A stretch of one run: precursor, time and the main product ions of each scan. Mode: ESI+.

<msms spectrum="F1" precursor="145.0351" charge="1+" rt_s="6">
<mz>56.9653 84.9598 97.0076 102.9702 120.9808 121.9662 122.0192</mz>
<height>5 100 5 30 17 5 75</height>
</msms>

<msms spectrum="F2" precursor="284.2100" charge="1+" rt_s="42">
<mz>89.0597 133.0859 151.0968 177.1123 239.1488 240.1521</mz>
<height>85 66 7 11 100 7</height>
</msms>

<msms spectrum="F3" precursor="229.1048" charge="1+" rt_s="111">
<mz>57.0707 70.0652 86.0965 172.0063 229.1049</mz>
<height>5 3 4 6 100</height>
</msms>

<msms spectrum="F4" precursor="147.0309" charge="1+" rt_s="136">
<mz>56.9652 83.0492 84.9598 88.9528 97.0077 120.0236 122.0192 123.0227 123.9647 124.0149 130.0080 142.0255 147.0312</mz>
<height>5 5 12 24 23 5 14 16 20 100 5 22 5</height>
</msms>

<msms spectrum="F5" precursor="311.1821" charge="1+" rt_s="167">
<mz>59.0495 87.0442 89.0598 101.0595 103.0389 103.0751 133.0865 267.8258 311.1820</mz>
<height>7 8 16 16 5 4 5 4 100</height>
</msms>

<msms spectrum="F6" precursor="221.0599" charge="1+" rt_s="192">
<mz>56.9653 157.0170 175.0278 193.0383 198.0434</mz>
<height>15 11 100 48 6</height>
</msms>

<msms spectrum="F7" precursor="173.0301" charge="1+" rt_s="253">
<mz>99.0033 122.0193 125.9611 130.9664 132.0034 148.9771 149.9402 150.0143</mz>
<height>11 64 4 5 17 15 14 100</height>
</msms>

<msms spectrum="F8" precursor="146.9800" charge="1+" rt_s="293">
<mz>64.9276 84.9598 105.9539 123.9644 124.0149 142.0256 146.9805</mz>
<height>17 5 7 100 29 5 4</height>
</msms>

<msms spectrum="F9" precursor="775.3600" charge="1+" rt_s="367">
<mz>90.0450 95.0490 99.0439 99.9821 125.0592 127.0752 141.0550 155.0702 173.0813</mz>
<height>4 22 22 4 6 5 8 100 7</height>
</msms>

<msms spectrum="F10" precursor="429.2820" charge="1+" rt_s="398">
<mz>53.9765 132.0363 208.0863 235.8472</mz>
<height>82 96 100 100</height>
</msms>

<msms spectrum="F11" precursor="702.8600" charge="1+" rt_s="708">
<mz>90.9766 158.9641 226.9515 362.9266</mz>
<height>45 48 100 18</height>
</msms>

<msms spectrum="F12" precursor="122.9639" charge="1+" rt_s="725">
<mz>56.9652 70.0128 79.0180 88.0231</mz>
<height>31 19 100 31</height>
</msms>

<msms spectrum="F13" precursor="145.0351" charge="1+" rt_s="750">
<mz>56.9652 62.9294 84.9598 97.0076 102.9702 103.9556 116.9720 118.9674 120.9808 121.9661 122.0192</mz>
<height>5 9 100 5 27 5 6 7 17 48 64</height>
</msms>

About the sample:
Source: Homo sapiens
Instrument: Q Exactive
Preparation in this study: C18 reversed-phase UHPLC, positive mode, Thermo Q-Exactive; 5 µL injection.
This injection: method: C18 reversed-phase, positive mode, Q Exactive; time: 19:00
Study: SEED - - part 1 Jan 2018
MassIVE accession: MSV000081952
